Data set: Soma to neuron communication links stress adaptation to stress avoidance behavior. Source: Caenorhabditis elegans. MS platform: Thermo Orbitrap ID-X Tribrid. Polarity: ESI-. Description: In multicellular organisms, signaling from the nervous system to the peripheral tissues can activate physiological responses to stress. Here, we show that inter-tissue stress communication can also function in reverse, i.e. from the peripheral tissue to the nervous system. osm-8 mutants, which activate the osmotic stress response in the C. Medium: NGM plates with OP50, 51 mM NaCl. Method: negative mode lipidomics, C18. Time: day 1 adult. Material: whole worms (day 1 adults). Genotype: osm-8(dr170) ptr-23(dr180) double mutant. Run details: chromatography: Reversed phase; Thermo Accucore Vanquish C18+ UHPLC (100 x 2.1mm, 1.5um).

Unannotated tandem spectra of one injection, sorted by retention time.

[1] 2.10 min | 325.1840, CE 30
59.0137 88
61.9886 77
325.1849 999

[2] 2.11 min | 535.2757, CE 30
56.7048 611
57.2972 563
57.3347 586
59.0141 999
62.2440 550
92.9709 663
162.6376 651
176.5753 536

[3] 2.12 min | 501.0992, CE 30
59.0138 857
81.8773 173
163.0343 720
266.1396 202
284.9746 516
303.2318 999
304.2375 743
353.0395 429
425.0803 238
441.1062 205
484.2418 175

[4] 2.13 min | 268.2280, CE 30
59.0696 533
63.0632 566
80.9019 610
266.2118 999

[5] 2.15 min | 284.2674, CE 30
59.0139 210
87.0085 117
216.1309 87
284.2676 999

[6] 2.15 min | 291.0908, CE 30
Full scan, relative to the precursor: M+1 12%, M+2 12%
87.0084 176
119.0460 155
280.9742 160
291.0899 999

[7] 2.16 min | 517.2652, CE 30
57.0507 285
59.0139 999
61.9885 352
89.9547 302
99.0448 350
267.8810 335

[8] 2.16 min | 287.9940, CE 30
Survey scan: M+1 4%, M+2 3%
59.0138 999
203.9738 105
227.9741 156

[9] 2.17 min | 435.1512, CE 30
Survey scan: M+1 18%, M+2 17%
57.0346 26
59.0138 54
113.0610 23
228.8703 22
250.7717 23
351.0613 29
359.0104 28
419.1191 61
435.1516 999

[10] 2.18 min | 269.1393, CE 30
59.0137 931
269.1420 999

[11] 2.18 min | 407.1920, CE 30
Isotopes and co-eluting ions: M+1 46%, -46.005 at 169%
107.2630 854
112.2302 897
122.0190 999
133.4482 958
396.8933 898

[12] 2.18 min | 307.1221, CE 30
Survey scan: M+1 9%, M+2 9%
55.9888 28
223.0286 104
224.0293 291
225.0274 48
291.0917 68
292.0922 999
292.1346 45
293.0893 129

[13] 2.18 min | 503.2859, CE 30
59.0138 999
103.8868 372
128.0054 327
303.0974 380
353.1528 496

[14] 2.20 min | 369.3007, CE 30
59.0139 197
63.9625 165
75.9782 160
177.0957 664
351.0555 163
357.2066 186
369.3044 999

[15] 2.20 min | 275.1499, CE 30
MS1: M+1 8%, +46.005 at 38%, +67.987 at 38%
59.0139 837
67.9248 215
81.8882 239
87.0085 258
99.0453 344
104.0342 211
104.9526 227
120.9501 222
143.0712 291
177.9556 255
206.1911 275
275.1527 999

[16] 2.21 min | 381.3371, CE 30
59.0138 191
217.0034 395
363.1327 185
381.3404 999

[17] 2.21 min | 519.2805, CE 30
59.0138 999
87.0087 498
397.2367 360
501.0759 573
507.6872 329

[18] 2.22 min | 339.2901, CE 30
339.2062 113
339.2907 999
339.3372 81

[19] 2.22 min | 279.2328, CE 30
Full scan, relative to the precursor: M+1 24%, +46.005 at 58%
97.0331 70
279.2333 999

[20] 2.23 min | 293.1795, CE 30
59.0138 999
145.8336 551
293.1767 678

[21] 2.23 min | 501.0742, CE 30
59.0138 205
95.8599 41
97.0666 45
111.9621 36
189.0304 39
214.0479 40
220.9146 48
263.8701 40
284.9742 184
303.2332 999
303.2753 74
304.2355 453
353.0378 136
384.4654 38
406.1484 43
470.6642 46
485.0437 38
501.0756 196

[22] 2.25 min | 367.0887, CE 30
57.6435 132
63.8864 131
69.0554 138
96.2666 134
111.4158 136
182.6506 132
367.0898 999

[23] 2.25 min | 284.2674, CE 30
54.9807 91
59.0139 133
113.0616 96
284.2685 999

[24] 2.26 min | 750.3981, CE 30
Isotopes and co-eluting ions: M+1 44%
85.8665 249
167.0713 507
301.2192 999
498.5581 247
526.2974 310

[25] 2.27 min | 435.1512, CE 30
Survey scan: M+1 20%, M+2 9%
57.0345 22
59.0137 54
77.9976 21
351.0588 30
353.2129 20
359.0137 26
419.1199 56
435.1518 999

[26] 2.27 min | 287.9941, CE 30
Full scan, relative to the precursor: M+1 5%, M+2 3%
59.0138 999
203.9735 142
227.9738 197

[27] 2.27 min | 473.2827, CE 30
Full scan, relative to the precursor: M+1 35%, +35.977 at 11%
59.0137 170
87.0087 51
147.9588 38
473.2828 999

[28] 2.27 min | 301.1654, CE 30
57.0349 380
59.0139 999
87.0086 383
127.0757 289
210.1975 258
276.3110 283
301.1633 655

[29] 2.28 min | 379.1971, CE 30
59.0138 802
97.0653 135
162.1696 160
297.2442 248
361.1341 999

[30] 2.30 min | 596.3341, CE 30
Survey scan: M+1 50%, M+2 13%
69.0323 85
108.1287 92
155.0338 211
221.1553 104
297.1564 93
375.1808 254
596.3329 999

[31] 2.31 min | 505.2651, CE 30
97.0661 940
99.0807 999
206.0426 880
459.3530 943

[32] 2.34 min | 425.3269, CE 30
59.0138 386
62.8984 290
93.9462 323
128.1392 319
156.9868 319
425.3252 999

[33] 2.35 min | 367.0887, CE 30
59.0138 102
125.0476 61
193.0054 67
348.9261 68
367.0891 999

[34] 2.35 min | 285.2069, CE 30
59.0139 999
87.0085 728
155.8063 497
267.1987 501

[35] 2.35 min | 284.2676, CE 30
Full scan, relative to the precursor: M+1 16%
59.0139 153
65.6576 88
66.7736 76
107.3551 84
194.2803 104
284.2685 999

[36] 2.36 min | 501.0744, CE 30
59.0138 223
61.9880 28
87.0083 38
140.0124 30
153.0942 25
196.0381 58
214.0500 63
219.8330 28
259.2440 55
260.2500 27
284.9769 127
303.2331 999
304.2370 424
353.0381 101
485.0495 37
501.0750 180

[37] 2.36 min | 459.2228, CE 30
59.0138 999
87.0087 382
97.0661 396
136.9334 394
427.0559 485

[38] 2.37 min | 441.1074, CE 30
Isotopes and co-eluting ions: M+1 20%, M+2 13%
59.0139 127
131.1134 91
261.0874 84
261.1268 76
293.0703 142
357.0156 234
425.0753 999
426.0806 78
441.1067 128

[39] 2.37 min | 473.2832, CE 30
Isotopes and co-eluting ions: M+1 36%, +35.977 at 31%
59.0137 178
87.0088 63
228.7659 31
319.3672 30
473.2825 999

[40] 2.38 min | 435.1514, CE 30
57.0348 458
59.0138 999
98.0682 400
254.3099 451

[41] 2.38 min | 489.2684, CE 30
59.0137 312
80.9650 970
283.1114 431
489.2642 999

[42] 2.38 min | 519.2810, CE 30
59.0138 999
83.9478 413
89.0743 386
101.0593 475
336.6966 401
337.0443 403
384.1449 399
427.0536 524

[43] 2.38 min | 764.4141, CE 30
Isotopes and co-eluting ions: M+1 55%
83.0500 256
137.0981 295
181.0877 694
257.2278 356
301.2195 999

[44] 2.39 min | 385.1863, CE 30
59.0137 999
143.9141 346
233.9008 366
385.1904 671

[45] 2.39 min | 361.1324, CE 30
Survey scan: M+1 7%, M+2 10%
59.0139 174
73.0289 48
99.0454 42
361.1325 999

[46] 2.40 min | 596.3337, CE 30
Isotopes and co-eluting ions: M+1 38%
155.0340 177
190.0905 52
221.1548 104
276.1605 79
362.1744 112
375.1790 356
507.5126 53
596.3335 999

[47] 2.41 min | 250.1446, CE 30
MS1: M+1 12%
87.9220 67
104.9612 85
128.8900 71
167.1725 68
250.1447 999

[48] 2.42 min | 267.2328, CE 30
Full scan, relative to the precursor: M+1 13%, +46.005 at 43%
122.0142 44
267.2326 999

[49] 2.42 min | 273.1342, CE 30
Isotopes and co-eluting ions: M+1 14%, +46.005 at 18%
57.0346 196
59.0138 751
87.0087 383
127.0407 189
169.0873 172
213.0764 994
273.1360 999

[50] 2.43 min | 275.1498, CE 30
59.0139 999
143.0713 726
185.1607 521
275.1523 976

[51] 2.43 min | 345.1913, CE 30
59.0139 999
173.8050 146
236.8567 158

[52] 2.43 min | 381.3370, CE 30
61.9883 221
115.9167 170
163.8482 192
217.0048 326
356.0596 178
381.3411 999

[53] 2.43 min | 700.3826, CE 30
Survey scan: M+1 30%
74.9104 187
115.0400 999
303.2334 790
414.3418 219

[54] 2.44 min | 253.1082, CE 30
126.9376 162
183.9143 136
209.1546 999

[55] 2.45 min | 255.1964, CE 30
149.0972 64
255.1968 999

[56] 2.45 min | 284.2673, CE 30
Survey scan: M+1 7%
87.0092 79
97.0665 96
102.0417 76
284.2675 999

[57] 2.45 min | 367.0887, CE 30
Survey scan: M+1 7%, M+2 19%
59.0141 238
160.8940 86
367.0895 999

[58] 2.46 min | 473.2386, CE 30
59.0138 999
63.0517 186
435.0479 180

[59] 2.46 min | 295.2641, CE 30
63.4722 108
81.1380 120
151.1192 111
207.5536 107
295.2661 999

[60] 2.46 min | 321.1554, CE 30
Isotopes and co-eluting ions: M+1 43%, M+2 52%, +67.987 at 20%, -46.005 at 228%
59.0139 999
76.8738 239
104.1347 244
192.8472 263

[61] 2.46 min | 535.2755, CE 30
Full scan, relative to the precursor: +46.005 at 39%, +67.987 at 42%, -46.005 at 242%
59.0140 999
60.0853 544
97.0658 870
113.0611 500
132.0261 576
152.1792 514
452.1603 542

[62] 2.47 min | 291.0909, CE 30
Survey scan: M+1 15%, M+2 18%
59.0138 661
80.0807 500
115.0065 349
207.9446 365
291.0934 999

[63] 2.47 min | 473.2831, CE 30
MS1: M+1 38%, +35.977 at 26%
53.8967 34
56.0246 33
59.0139 120
97.0662 36
216.1952 31
473.2822 999

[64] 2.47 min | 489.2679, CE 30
59.0139 635
61.9883 381
80.9653 723
87.0091 393
133.0473 265
164.9748 269
174.1109 262
283.1118 781
284.1357 292
489.2714 999

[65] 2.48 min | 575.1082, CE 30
145.0500 356
284.9757 999
353.0361 676
431.4939 300
433.1052 353

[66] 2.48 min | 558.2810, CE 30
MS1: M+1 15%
61.5681 49
63.1246 47
79.6629 57
127.5131 50
199.6044 54
279.2329 999
476.2760 72

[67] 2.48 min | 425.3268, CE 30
53.8778 209
57.6707 220
57.7955 215
59.0139 267
97.8067 193
177.9307 258
425.3267 999

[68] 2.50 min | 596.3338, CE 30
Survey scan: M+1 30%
155.0340 258
295.8585 181
375.1765 216
596.3354 999

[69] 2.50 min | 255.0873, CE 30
87.0083 999

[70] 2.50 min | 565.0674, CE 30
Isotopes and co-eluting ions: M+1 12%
63.8867 638
120.1115 511
148.9544 584
279.2325 999

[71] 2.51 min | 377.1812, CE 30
59.0139 193
59.3540 112
350.4228 165
359.1544 999

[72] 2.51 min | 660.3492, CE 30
82.9158 99
141.0168 999
157.9021 107
296.8993 99
613.9394 110

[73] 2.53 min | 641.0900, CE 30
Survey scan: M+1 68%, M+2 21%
92.9593 538
94.9971 999
146.1767 593
173.0254 665
263.1382 628
284.9760 668

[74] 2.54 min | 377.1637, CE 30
59.0139 425
104.8648 202
171.0012 189
359.1529 999
